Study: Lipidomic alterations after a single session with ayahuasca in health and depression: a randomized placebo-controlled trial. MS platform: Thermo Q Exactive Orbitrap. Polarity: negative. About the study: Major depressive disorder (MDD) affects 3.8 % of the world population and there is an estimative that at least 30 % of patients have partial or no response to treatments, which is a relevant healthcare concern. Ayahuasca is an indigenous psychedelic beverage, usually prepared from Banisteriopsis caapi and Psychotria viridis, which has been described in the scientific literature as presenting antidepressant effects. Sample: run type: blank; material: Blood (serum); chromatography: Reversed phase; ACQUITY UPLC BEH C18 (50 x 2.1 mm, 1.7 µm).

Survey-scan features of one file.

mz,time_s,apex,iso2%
457.9989,701,2.4e5,-
801.8430,702,3.8e5,-
397.3320,702,3.3e5,-
447.2710,702,3.0e5,-
475.2909,702,3.0e5,-
335.1265,702,2.9e5,-
281.1745,702,2.5e5,-
194.9886,702,2.4e5,-
669.2956,703,3.6e5,-
257.2395,703,3.1e5,-
383.3166,703,3.0e5,-
377.1819,703,3.0e5,-
435.2232,703,2.7e5,-
261.1709,703,2.1e5,-
422.3019,703,3.5e5,-
399.2750,703,2.3e5,-
353.3060,705,2.9e5,-
431.2650,705,2.9e5,-
287.1865,706,4.1e5,-
198.1136,706,2.7e5,-
352.2128,706,2.5e5,-
385.2960,706,2.1e5,-
269.1760,706,3.8e5,-
311.2227,706,3.5e5,-
385.2595,706,3.1e5,-
341.1370,706,3.1e5,-
475.1749,706,3.1e5,-
489.2332,706,2.6e5,-
371.2438,706,2.5e5,-
413.2543,706,2.4e5,-
389.2547,706,2.1e5,-
395.1838,706,2.1e5,-
561.3266,707,3.5e5,-
533.2960,707,3.2e5,-
397.1620,707,3.0e5,-
287.0446,707,2.1e5,-
399.2385,708,4.2e5,-
399.2026,708,4.0e5,-
369.1280,708,3.3e5,-
178.9783,708,3.2e5,-
501.2702,708,2.5e5,-
355.1528,708,2.3e5,-
297.1346,709,3.1e5,-
126.9051,709,2.7e5,-
275.1139,709,2.2e5,-
552.2659,709,2.2e5,-
457.9987,709,2.1e5,-
477.2704,709,3.6e5,-
313.2748,709,3.3e5,-
503.2490,709,2.4e5,-
465.4673,709,2.4e5,-
203.0297,709,2.3e5,-
461.2757,710,3.8e5,-
425.3272,710,3.5e5,-
381.1684,710,3.0e5,-
509.3537,710,3.0e5,-
282.2521,710,2.8e5,-
469.0290,710,2.8e5,-
166.0872,710,2.7e5,-
247.1186,710,2.7e5,-
182.9886,710,2.2e5,-
473.2389,711,4.1e5,-
173.0818,711,4.0e5,-
213.1133,711,4.0e5,-
419.2650,711,3.7e5,-
355.1760,711,3.5e5,-
283.1184,711,3.1e5,-
253.1074,711,3.0e5,-
668.6023,711,2.6e5,-
575.3430,711,2.1e5,-
311.1502,711,3.6e5,-
385.2232,711,3.5e5,-
519.1488,711,3.1e5,-
297.1705,711,3.0e5,-
387.2387,711,2.9e5,-
394.2704,711,2.9e5,-
489.1909,711,2.9e5,-
380.1570,711,2.6e5,-
436.1823,711,2.6e5,-
197.1182,711,2.4e5,-
391.2336,711,2.4e5,-
491.2859,711,2.4e5,-
182.9499,711,2.2e5,-
401.2545,712,3.8e5,-
139.0765,712,3.5e5,-
327.2177,712,3.2e5,-
409.3321,712,3.2e5,-
352.9292,712,3.0e5,-
491.2493,712,2.8e5,-
224.0234,712,2.6e5,-
519.3170,712,2.0e5,-
141.0112,713,3.4e5,-
150.0018,713,2.9e5,-
269.1028,713,2.8e5,-
365.2362,713,2.6e5,-
192.1394,714,3.3e5,-
343.2487,714,2.4e5,-
317.0369,714,2.1e5,-
410.1624,714,3.0e5,-
467.3740,714,2.9e5,-
341.3061,714,2.7e5,-
475.2909,714,2.6e5,-
423.4207,714,2.5e5,-
314.1686,714,2.1e5,-
111.0451,714,1.9e5,-
487.2907,715,3.7e5,-
377.2181,715,3.1e5,-
459.2236,715,3.0e5,-
291.1450,715,2.8e5,-
209.0672,715,2.8e5,-
194.9886,715,2.7e5,-
135.0452,715,2.6e5,-
355.2124,715,2.4e5,-
270.2521,716,4.0e5,-
311.1268,716,3.6e5,-
137.0608,716,3.5e5,-
411.1790,716,3.1e5,-
377.9670,716,2.4e5,-
517.3012,716,3.8e5,-
591.5718,716,3.0e5,-
255.1602,716,3.0e5,-
431.1916,716,3.0e5,-
233.1030,716,2.9e5,-
371.2801,716,2.8e5,-
151.0763,716,2.4e5,-
167.9317,716,2.3e5,-
413.2904,716,1.9e5,-
165.0669,717,3.1e5,-
351.2519,717,3.0e5,-
321.1111,717,2.9e5,-
494.2241,717,2.5e5,-
149.0608,717,2.5e5,-
339.1578,717,2.0e5,-
392.1561,717,1.9e5,-
505.2645,717,1.9e5,-
385.1874,718,4.1e5,-
287.0448,718,2.9e5,-
523.2553,718,2.2e5,-
425.3636,718,2.0e5,-
285.1709,719,4.1e5,-
202.0292,719,4.1e5,-
329.2332,719,3.9e5,-
319.1762,719,3.9e5,-
337.1420,719,2.3e5,-
256.2000,719,3.9e5,-
227.0536,719,3.2e5,-
467.2055,719,3.0e5,-
489.2327,719,2.6e5,-
401.1813,720,4.1e5,-
341.1604,720,3.3e5,-
509.3524,720,2.9e5,-
277.1293,720,2.9e5,-
297.2074,720,2.7e5,-
225.9945,720,2.4e5,-
433.2803,720,2.3e5,-
413.3273,720,1.9e5,-
429.2492,721,4.0e5,-
187.1340,721,3.9e5,-
271.1553,721,3.7e5,-
257.1760,721,3.7e5,-
347.2075,721,3.4e5,-
329.1968,721,3.4e5,-
382.3407,721,2.9e5,-
170.9112,721,2.5e5,-
385.2960,721,1.9e5,-
489.2705,721,3.9e5,-
153.0921,721,3.9e5,-
197.0819,721,3.5e5,-
315.2539,721,3.3e5,-
471.2598,721,3.1e5,-
359.2439,721,2.8e5,-
366.9932,721,2.7e5,-
459.2235,721,2.7e5,-
365.2360,721,2.6e5,-
457.9990,721,2.5e5,-
255.0876,721,2.3e5,-
450.1979,722,3.9e5,-
184.0978,722,3.7e5,-
403.2699,722,3.6e5,-
409.4050,722,3.6e5,-
253.1076,722,3.0e5,-
117.0558,722,2.8e5,-
478.2294,722,2.7e5,-
436.1822,722,2.7e5,-
389.2905,722,2.7e5,-
536.2708,722,2.2e5,-
425.1949,722,2.1e5,-
321.1554,723,3.6e5,-
413.2543,723,2.2e5,-
180.0667,723,2.0e5,-
351.1578,723,2.0e5,-
357.1559,724,3.6e5,-
214.1531,724,3.4e5,-
141.0112,724,3.2e5,-
282.2523,724,3.2e5,-
245.1759,724,2.8e5,-
281.1745,724,2.6e5,-
355.2125,724,2.6e5,-
144.1110,724,2.4e5,-
229.1807,724,4.0e5,-
172.1060,724,2.3e5,-
433.2441,725,3.8e5,-
343.2123,725,3.7e5,-
467.2053,725,3.3e5,-
369.1915,725,3.0e5,-
397.2238,725,2.5e5,-
199.0528,725,2.2e5,-
453.3949,726,4.0e5,-
353.3060,726,3.2e5,-
353.2698,726,2.0e5,-
257.2123,726,4.1e5,-
296.0654,726,3.9e5,-
101.0608,726,2.6e5,-
206.9945,727,4.1e5,-
217.0130,727,4.0e5,-
311.2591,727,3.8e5,-
200.1737,727,3.8e5,-
387.1660,727,3.7e5,-
267.1238,727,3.5e5,-
351.2208,727,3.2e5,-
313.1748,727,3.2e5,-
517.2647,727,2.9e5,-
392.1565,727,2.7e5,-
400.9980,727,2.6e5,-
489.1909,727,2.3e5,-
341.2230,727,2.2e5,-
259.0822,727,2.1e5,-
110.9758,727,2.1e5,-
269.1394,728,4.0e5,-
395.1835,728,3.4e5,-
178.1237,728,3.3e5,-
208.0155,728,3.2e5,-
325.1653,728,2.7e5,-
317.1243,728,2.7e5,-
270.2157,728,2.5e5,-
413.2905,728,2.5e5,-
395.3527,728,2.1e5,-
253.1433,729,3.7e5,-
167.9317,729,3.3e5,-
135.0452,729,3.3e5,-
275.1136,729,2.3e5,-
475.1747,729,3.4e5,-
255.0877,729,3.4e5,-
125.0972,729,3.3e5,-
261.1709,729,2.9e5,-
195.1026,729,2.5e5,-
323.1264,730,2.6e5,-
495.2248,730,2.4e5,-
591.5717,731,2.6e5,-
209.9489,731,2.5e5,-
361.1508,731,2.4e5,-
509.2520,731,2.1e5,-
216.9919,731,3.6e5,-
457.2807,731,3.5e5,-
340.2937,731,3.3e5,-
509.3535,731,2.5e5,-
387.2753,731,2.4e5,-
245.1394,732,3.6e5,-
517.3017,732,3.4e5,-
501.2705,732,3.0e5,-
231.1237,732,2.9e5,-
395.1473,732,2.5e5,-
126.9050,732,2.4e5,-
253.0848,732,2.2e5,-
261.1344,733,3.9e5,-
255.1603,733,3.4e5,-
552.2662,733,2.8e5,-
406.2713,733,2.4e5,-
341.3060,733,2.3e5,-
198.9755,733,2.3e5,-
166.0872,733,2.3e5,-
483.1732,733,2.2e5,-
167.9317,734,2.6e5,-
267.2331,734,2.4e5,-
668.6030,734,2.4e5,-
373.2231,734,3.9e5,-
258.9842,734,3.0e5,-
387.2391,734,2.8e5,-
424.3875,734,2.4e5,-
389.2907,734,2.3e5,-
413.2542,734,2.3e5,-
508.2400,734,2.3e5,-
198.1135,735,3.6e5,-
494.2242,735,3.1e5,-
343.1397,735,3.0e5,-
172.1424,736,4.0e5,-
323.1260,736,1.7e5,-
141.0226,736,3.0e5,-
243.1965,736,2.7e5,-
211.0976,737,3.2e5,-
313.2021,737,2.5e5,-
267.1238,737,2.5e5,-
343.2487,737,2.4e5,-
391.1975,738,4.1e5,-
418.2155,738,3.4e5,-
459.2237,738,2.9e5,-
383.3165,738,2.5e5,-
369.1282,739,3.0e5,-
211.0589,739,2.5e5,-
425.1946,739,2.4e5,-
409.4049,739,1.9e5,-
214.1086,739,3.1e5,-
468.3072,739,3.1e5,-
277.1293,739,3.0e5,-
149.0607,739,2.9e5,-
145.0870,739,2.8e5,-
394.2706,740,2.8e5,-
485.3082,740,2.7e5,-
117.0558,740,2.7e5,-
144.1110,740,2.7e5,-
385.2232,741,3.2e5,-
257.0520,741,2.0e5,-
355.2852,742,3.5e5,-
397.1621,742,3.3e5,-
241.0714,742,3.2e5,-
253.1076,742,3.2e5,-
475.2906,742,2.9e5,-
337.1422,742,2.6e5,-
353.2158,742,2.5e5,-
547.3116,742,2.1e5,-
531.3169,742,2.1e5,-
359.2440,742,3.4e5,-
380.1575,742,3.0e5,-
437.1947,742,2.9e5,-
514.3044,742,2.8e5,-
362.9816,742,2.6e5,-
423.4207,742,2.5e5,-
269.1030,742,2.5e5,-
168.0302,742,2.5e5,-
201.1497,742,2.1e5,-
271.1916,743,4.2e5,-
508.2392,743,3.7e5,-
382.3409,743,3.2e5,-
495.4417,743,2.7e5,-
339.1577,743,2.5e5,-
355.1527,743,2.4e5,-
469.0291,743,2.3e5,-
182.9500,743,2.2e5,-
413.1945,743,2.1e5,-
131.0713,744,4.0e5,-
375.2387,744,4.0e5,-
212.1292,744,3.8e5,-
319.1398,744,3.7e5,-
477.2701,744,3.5e5,-
509.3511,744,3.3e5,-
320.1099,744,3.2e5,-
255.0876,744,3.2e5,-
357.1557,744,2.8e5,-
431.2648,744,2.8e5,-
110.9758,744,2.6e5,-
358.9618,744,2.5e5,-
281.1745,744,2.5e5,-
395.1475,744,2.4e5,-
668.6024,744,2.2e5,-
425.3635,744,2.1e5,-
531.2811,745,3.4e5,-
214.1894,745,2.8e5,-
234.9757,745,2.6e5,-
172.1061,745,2.0e5,-
391.2338,745,2.6e5,-
209.0671,745,2.3e5,-
202.9969,745,2.2e5,-
475.1749,745,2.1e5,-
125.9948,746,3.6e5,-
369.1683,746,3.1e5,-
197.0820,746,2.9e5,-
101.0608,746,2.4e5,-
186.0311,746,2.2e5,-
149.0607,746,2.1e5,-
351.2517,746,2.1e5,-
447.2236,747,3.8e5,-
125.0431,747,3.4e5,-
478.2290,747,2.7e5,-
621.0007,747,2.6e5,-
337.2051,747,2.3e5,-
150.0019,747,2.1e5,-
341.2063,747,2.5e5,-
293.0799,747,2.2e5,-
329.1970,748,2.4e5,-
197.1182,748,2.4e5,-
491.2489,748,2.2e5,-
137.0244,748,1.8e5,-
247.1185,749,2.6e5,-
225.1494,749,2.1e5,-
125.0607,750,2.1e5,-
361.0120,750,2.0e5,-
133.9917,750,3.9e5,-
473.2756,750,3.4e5,-
392.1563,750,2.5e5,-
311.1498,750,2.3e5,-
397.1995,750,2.3e5,-
408.1895,751,3.9e5,-
517.3011,751,3.4e5,-
445.2080,751,2.8e5,-
475.2906,751,2.4e5,-
112.0768,752,2.7e5,-
351.1576,752,2.5e5,-
129.0306,752,1.8e5,-
439.3787,752,2.3e5,-
415.2703,752,2.2e5,-
